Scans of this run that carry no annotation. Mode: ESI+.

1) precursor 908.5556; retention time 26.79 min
95.0783:19
105.0681:100
106.0674:52
135.1317:9
275.1395:9
319.2260:10
338.8149:13
343.1460:11
353.2054:14
357.2063:10
375.2285:14
477.2787:18
569.3613:9
700.4892:9
785.3597:13
788.4592:20
789.4606:10
790.4803:17
892.5331:40
893.5549:70
894.5245:27
897.4854:13

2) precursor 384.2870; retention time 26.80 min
100.0818:1
119.0718:1
122.0445:1
130.0615:14
131.0706:1
134.1038:1
157.0834:1
158.0620:4
159.0629:1
303.2246:1
307.2686:1
315.2668:1
343.1204:2
348.2892:2
349.2678:1
350.2679:1
350.3831:1
351.3276:1
366.2561:1
382.2904:2
382.4429:1
384.2892:100

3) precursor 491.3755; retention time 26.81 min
101.0687:23
105.0752:26
117.0879:50
121.0325:26
272.2414:24
281.1664:34
289.1848:26
291.2104:100
309.2045:48
311.2277:24
320.2021:21
325.1210:21
325.2734:96
328.2087:21
356.0548:22
357.1502:25
389.2462:34
407.3192:37
416.1174:27
454.3530:39
475.2614:74
489.3186:39

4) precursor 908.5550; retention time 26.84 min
105.0696:100
106.0761:30
122.0760:3
131.0811:5
133.0808:6
251.1449:4
270.1474:3
312.1594:3
327.1837:6
329.1978:6
330.1908:14
331.1850:5
373.2279:5
374.2144:3
477.2755:3
500.1034:3
788.4645:6
789.4745:9
790.4879:3
892.5325:13
893.5256:36
894.5467:10

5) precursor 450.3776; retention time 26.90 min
101.0588:8
103.0400:7
105.0701:14
145.1218:100
146.1263:26
253.1235:10
282.1646:9
289.2372:9
290.2380:7
296.2323:7
305.1120:8
309.1996:7
322.0220:7
340.1967:7
344.1747:7
363.2708:7
370.2836:8
389.2949:9
417.3626:8
433.3357:9
435.3299:7
448.2935:10

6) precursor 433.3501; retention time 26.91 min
92.0538:10
110.0986:12
119.0814:9
177.1973:15
271.2141:12
272.2022:9
298.1632:10
304.0530:9
309.2317:9
313.2750:10
333.1088:9
355.2058:9
360.0435:9
381.3091:10
401.3336:13
404.3271:12
406.8843:9
414.3186:100
415.3215:38
417.2916:9
418.2532:10
431.2822:9

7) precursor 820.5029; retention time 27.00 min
105.0684:100
106.0725:11
121.0594:4
133.0917:5
327.1836:3
329.1748:12
330.1926:5
373.2212:4
403.2315:14
423.3080:7
425.2059:4
477.2743:7
595.3505:6
596.3484:5
699.4035:19
700.4155:21
701.4102:6
803.4700:17
804.4742:36
805.4861:13
806.5021:4
820.5016:78

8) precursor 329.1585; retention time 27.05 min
91.0462:43
95.1034:42
97.0676:44
111.0052:55
129.0222:100
134.0994:42
138.1196:54
145.1049:49
285.1846:32
289.1344:41
293.0356:10
293.2337:41
309.2491:18
310.2310:53
310.3206:20
314.1071:23
327.2362:82

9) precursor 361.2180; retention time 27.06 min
94.0576:51
97.0262:7
105.0150:31
110.0688:100
120.0783:8
121.0990:78
259.1480:51
279.2396:18
281.1901:11
287.1278:54
301.2479:54
303.1736:72
309.7324:31
318.9855:46
323.1825:73
343.2406:22
344.9640:18
345.0789:26
359.0867:36
359.1847:49
359.2690:49

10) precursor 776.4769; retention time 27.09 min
103.0524:6
105.0686:87
106.0725:6
121.0639:4
133.0830:5
327.1799:4
329.1859:8
330.1889:3
353.2195:4
463.3032:3
477.2756:8
478.2741:3
551.3164:17
552.3198:8
605.5502:4
655.3848:49
656.3907:24
657.3977:5
759.4439:41
760.4478:34
761.4595:9
776.4694:100

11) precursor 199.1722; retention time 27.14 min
95.1322:12
103.0482:32
105.0621:42
107.0443:91
111.0438:70
121.0561:100
123.1178:39
128.0905:34
187.0988:13
197.1129:79

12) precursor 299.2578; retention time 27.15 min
93.0585:8
99.1019:5
101.0522:3
105.0637:12
111.1192:22
208.0938:7
243.2256:10
265.2304:9
270.8611:3
281.2373:14
281.7001:14
283.2607:20
284.2622:11
297.0492:3
297.2211:20
297.6816:7
299.2552:100

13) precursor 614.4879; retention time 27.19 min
100.0724:9
273.2478:29
283.1802:11
301.1435:37
315.2829:11
323.2100:10
325.2261:9
336.2349:8
358.2224:9
399.3630:18
415.2460:24
423.3283:23
424.3272:17
425.3269:10
463.3610:30
525.3304:12
597.4508:93
598.5020:62
599.4918:9
612.4112:8
612.5050:8
614.4824:100

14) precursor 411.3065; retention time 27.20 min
95.0845:37
103.0635:17
105.0777:16
107.0499:17
109.0669:22
121.0663:29
123.0781:21
127.0782:22
133.0970:19
253.1694:18
271.1445:17
285.1835:52
313.2135:27
336.1720:20
357.4102:17
393.2721:39
394.0233:16
394.3422:24
395.2787:21
395.3774:16
409.1837:29
409.2965:100

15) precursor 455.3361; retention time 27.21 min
93.0680:30
109.0619:20
117.0855:20
131.0002:22
291.2236:83
293.2202:30
299.1933:22
317.2444:21
321.2360:42
339.2445:33
343.2191:81
344.2117:21
391.3334:21
411.3130:21
413.2590:27
417.3714:21
419.3159:26
438.4358:26
439.3358:22
445.2812:23
452.2546:22
453.2763:100

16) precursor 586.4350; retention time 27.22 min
115.0701:39
117.0924:46
270.0288:100
291.2141:61
301.1367:76
302.1463:41
309.2054:55
349.2575:81
385.2233:46
386.1960:37
392.2846:29
407.2987:64
483.3590:35
523.3489:31
539.3884:30
542.3896:41
553.4207:36
567.4141:33
569.4203:50
570.4052:44
584.3287:37
584.4442:82

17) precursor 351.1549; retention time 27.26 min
84.0421:33
95.0788:38
96.0484:25
97.0868:25
103.0473:42
151.0890:22
209.0923:20
269.2232:40
283.2023:35
286.1745:29
291.2596:39
301.2811:26
305.1538:28
309.2259:25
313.2105:32
315.2166:28
317.2680:23
322.1075:26
329.3217:70
331.1526:33
333.2959:100
334.3036:22

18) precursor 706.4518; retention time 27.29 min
101.0572:15
111.0435:44
112.0469:5
299.2199:100
300.2210:25
335.2509:6
373.1830:29
374.1881:9
425.2083:5
431.2253:47
432.2401:9
485.3079:61
486.3021:14
501.2254:5
559.2692:18
613.4114:6
671.3928:42
672.4008:24
673.4250:5
686.5190:6
703.5236:10
704.5368:15

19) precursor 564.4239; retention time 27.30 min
117.0913:100
133.0876:26
291.2197:41
292.2319:61
310.3159:25
311.1309:31
327.2443:56
349.2538:48
350.2737:32
357.1444:26
363.2953:29
405.2398:27
407.2953:43
425.2029:25
427.3089:45
427.4331:34
455.3272:25
500.3520:26
544.3651:55
546.3753:26
561.3995:53
562.3738:37

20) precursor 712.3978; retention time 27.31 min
109.0978:5
111.0432:4
125.0933:3
267.1211:6
270.0314:3
321.2011:7
355.3188:26
356.3136:4
357.3282:3
373.3282:50
374.3371:7
413.1860:11
453.2023:3
467.2637:8
468.2650:4
507.3085:7
523.4296:4
537.4817:4
709.3926:6
710.3925:6
710.5761:6
712.3964:100

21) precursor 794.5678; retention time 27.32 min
107.1190:4
109.1028:9
121.0907:7
123.1157:5
278.1792:4
316.1357:4
319.2132:4
335.2437:6
339.2875:8
340.2911:5
341.3020:6
393.2959:4
482.2709:5
605.5504:100
606.5544:97
607.5544:29
701.4581:5
711.4141:8
712.4113:5
777.5199:5
778.5401:7
794.5585:73

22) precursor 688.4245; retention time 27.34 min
103.0515:4
105.0687:100
106.0736:8
121.0647:6
133.0853:2
313.1746:2
329.1909:4
359.2054:9
373.2135:4
419.2452:2
463.2676:69
464.2702:20
465.2705:2
477.2744:4
478.2818:2
567.3310:76
568.3339:32
569.3362:6
671.3934:20
672.3957:11
673.4084:3
688.4207:30

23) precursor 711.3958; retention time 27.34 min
101.0572:2
109.1086:1
111.0437:3
125.0966:1
281.1823:1
299.2309:2
321.2046:2
325.1026:2
355.3239:3
373.3274:12
374.3195:1
395.1656:1
413.1768:3
453.2117:1
467.2681:2
468.2583:1
507.2916:2
523.4480:2
708.5262:1
709.3621:2
709.4808:2
711.3915:100

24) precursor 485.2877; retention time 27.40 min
91.0486:17
104.0572:5
105.0650:9
109.0770:3
111.0611:4
112.0677:3
133.0983:32
145.0822:3
148.0835:3
284.1672:6
349.9826:3
389.3227:3
445.3335:3
447.3001:3
448.4563:9
449.4561:4
465.3654:4
466.2489:3
466.4577:100
467.4620:24
468.4606:3
483.3710:4

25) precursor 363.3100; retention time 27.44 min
91.0477:7
95.0744:4
105.0599:8
119.0508:7
121.0649:7
122.0614:7
207.0066:6
209.2559:4
275.1920:7
279.8281:3
295.2053:6
303.3021:8
308.1496:7
319.1173:5
319.7987:2
329.2431:7
343.1653:3
346.1994:5
346.6508:5
347.2404:6
361.0252:2
361.2644:100

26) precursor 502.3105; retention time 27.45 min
91.0503:36
92.0583:11
99.0452:9
103.0450:7
104.0597:8
105.0665:34
107.0498:10
109.0667:13
111.0778:16
125.0888:7
127.0797:8
129.0872:9
133.0997:100
149.0896:16
150.0968:6
171.0997:7
333.1791:6
337.1983:30
338.2004:8
359.2066:6
485.2970:28
486.2907:10

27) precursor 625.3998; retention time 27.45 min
98.0725:14
107.0825:19
112.0880:46
141.1161:30
154.0803:12
316.1316:14
317.2331:18
321.2299:25
329.2304:16
385.1908:11
413.3469:16
429.2260:19
449.3728:19
484.2855:14
485.2698:13
486.2844:12
507.2773:15
526.3099:100
527.3298:31
528.3123:16
611.4442:16
623.4102:24

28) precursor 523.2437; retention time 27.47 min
97.0577:7
109.0609:5
118.0618:7
133.0778:6
138.0382:5
270.0842:7
327.1957:29
329.1709:16
330.1670:11
345.2837:6
349.2725:7
385.1733:6
385.2773:6
389.2757:5
479.3439:7
480.3689:7
503.3401:6
507.3915:5
509.3991:9
521.1710:10
521.3420:100
523.2476:77

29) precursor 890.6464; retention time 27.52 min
101.0545:100
102.0623:45
270.0495:38
277.2038:29
294.6791:33
341.2408:33
360.1965:35
368.1065:32
369.3510:30
393.2232:30
423.3059:41
469.2398:33
489.3455:28
507.2630:43
517.3647:28
530.2914:35
608.4134:40
652.4020:29
756.4912:37
764.1640:29
857.4718:28
875.6588:41

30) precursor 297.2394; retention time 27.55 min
101.0677:6
105.0799:4
274.9809:4
281.1718:3
282.9084:2
283.1845:4
295.1886:12
297.2386:100

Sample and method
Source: Bacteria (unidentified marine isolate)
Acquired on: micrOTOF-Q II
Material: bacterial culture extract
Extract: ethyl acetate
Insecticidal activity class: C
Method: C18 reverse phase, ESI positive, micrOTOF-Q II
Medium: A1 liquid medium
Project: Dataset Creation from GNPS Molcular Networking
